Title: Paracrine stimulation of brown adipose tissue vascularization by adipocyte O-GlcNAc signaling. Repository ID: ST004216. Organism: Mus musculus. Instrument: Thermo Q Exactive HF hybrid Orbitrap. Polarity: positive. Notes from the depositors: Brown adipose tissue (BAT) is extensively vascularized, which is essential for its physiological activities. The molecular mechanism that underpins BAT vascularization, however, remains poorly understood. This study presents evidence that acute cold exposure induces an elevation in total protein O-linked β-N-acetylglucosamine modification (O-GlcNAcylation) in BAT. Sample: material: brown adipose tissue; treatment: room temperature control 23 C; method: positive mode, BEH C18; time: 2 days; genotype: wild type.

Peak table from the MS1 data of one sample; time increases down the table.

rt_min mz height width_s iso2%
12.96 166.0128 9.3e5 7 -
12.96 191.0242 3.4e5 6 -
12.97 231.9698 3.7e5 15 -
12.97 207.9667 3.2e5 14 -
12.97 208.0031 2.9e5 12 -
12.98 89.9400 1.2e6 26 -
12.98 72.9373 1.1e6 12 -
12.98 213.9593 7.6e5 12 -
12.98 252.9738 5.4e5 11 -
12.98 90.9478 3.1e6 6 -
12.98 161.9815 2.9e6 4 -
12.98 173.0290 1.8e6 18 -
12.98 294.9198 1.7e6 9 -
12.98 177.0086 8.1e5 11 -
12.98 153.9925 4.4e5 9 -
12.98 71.9295 3.0e5 15 -
12.99 196.0032 2.4e6 8 -
13.00 164.9774 1.2e6 17 -
13.00 179.9921 4.4e5 20 -
13.01 84.9598 3.7e6 14 -
13.01 163.9728 3.3e5 9 -
13.02 133.9662 1.7e6 19 -
13.02 117.9350 7.9e5 22 -
13.02 129.9554 4.1e5 15 -
13.03 163.9729 3.7e5 10 -
13.03 215.9483 3.3e5 14 -
13.04 118.9428 2.4e6 25 -
13.04 105.9349 2.0e6 25 -
13.04 91.9556 6.2e5 28 -
13.04 163.9800 3.4e5 14 -
13.05 163.9808 3.2e5 15 -
13.07 73.9451 3.0e5 32 -
13.08 159.0134 1.3e6 25 -
13.09 113.9639 3.2e6 8 -
13.09 147.9659 6.1e5 36 -
13.13 280.9042 3.5e5 25 -
13.15 163.9657 3.3e5 6 -
13.17 113.9639 3.5e6 22 -
13.19 191.9720 1.2e6 45 -
13.34 142.9666 1.2e6 19 -
13.38 128.9510 3.4e6 3 -
13.45 128.9509 3.5e6 4 -
13.47 84.9598 1.6e6 22 -
13.47 177.9562 1.0e6 51 -
13.51 163.9405 5.8e5 36 -
13.53 98.9843 1.1e6 60 -
13.53 135.9456 4.5e5 32 -
13.59 113.9639 2.8e6 4 -
13.59 114.9717 1.9e6 29 -
13.60 158.9616 1.9e6 13 -
13.62 128.9510 3.8e6 3 -
13.65 130.9666 4.5e5 20 -
13.67 128.9509 4.4e6 7 -
13.67 113.9639 2.9e6 4 -
13.67 190.9878 1.5e6 40 -
13.67 143.9592 1.2e6 11 -
13.68 182.9854 1.6e6 68 -
13.68 126.9717 1.3e6 56 -
13.73 158.9616 2.0e6 10 -
13.74 113.9639 2.9e6 5 -
13.74 114.9717 2.1e6 10 -
13.77 130.9666 4.8e5 23 -
13.78 143.9592 1.1e6 6 -
13.79 113.9639 3.0e6 13 -
13.79 142.9666 1.5e6 28 -
13.80 118.0864 2.5e6 6 -
13.87 158.9616 1.7e6 9 -
13.91 190.9878 1.4e6 9 -
13.93 118.0864 2.5e6 7 -
13.97 114.9717 2.1e6 9 -
13.97 142.9666 1.4e6 16 -
13.98 128.9510 4.2e6 4 -
13.98 84.9598 1.5e6 10 -
14.02 118.0864 2.5e6 5 -
14.03 113.9639 2.8e6 5 -
14.04 114.9717 1.9e6 7 -
14.05 143.9592 1.1e6 10 -
14.08 184.9858 1.1e6 59 -
14.11 126.9717 1.2e6 46 -
14.11 143.9592 1.1e6 4 -
14.15 113.9639 2.8e6 4 -
14.16 128.9509 4.1e6 7 -
14.16 130.9664 3.0e5 5 -
14.17 113.9638 2.9e6 4 -
14.20 114.9717 1.9e6 51 -
14.21 130.9665 3.2e5 9 -
14.22 163.9768 4.8e6 46 -
14.23 128.9509 4.0e6 8 -
14.23 181.9875 1.3e6 25 -
14.32 158.9616 1.1e6 13 -
14.33 130.9665 3.1e5 7 -
14.34 118.0864 2.5e6 15 -
14.34 143.9592 1.1e6 30 -
14.35 149.9612 2.9e6 25 -
14.42 128.9509 3.8e6 2 -
14.42 113.9639 2.5e6 9 -
14.43 149.9612 2.7e6 7 -
14.47 128.9509 3.7e6 2 -
14.49 118.0864 2.6e6 3 -
14.50 161.9698 6.9e5 16 -
14.51 128.9509 4.0e6 2 -
14.51 184.9858 1.1e6 11 -
14.58 84.9598 1.7e6 29 -
14.60 118.0864 2.6e6 9 -
14.61 128.9510 3.8e6 6 -
14.61 113.9639 2.6e6 4 -
14.65 118.0865 2.4e6 2 -
14.72 84.9598 1.8e6 10 -
14.72 161.9698 6.7e5 7 -
14.78 163.9768 3.3e6 12 -
14.78 143.9592 1.0e6 4 -
14.82 128.9509 3.7e6 2 -
14.82 149.9612 2.2e6 12 -
14.84 128.9510 3.6e6 2 -
14.87 118.0864 2.7e6 11 -
14.87 84.9598 1.8e6 10 -
14.93 128.9509 4.0e6 7 -
14.93 158.9616 1.3e6 38 -
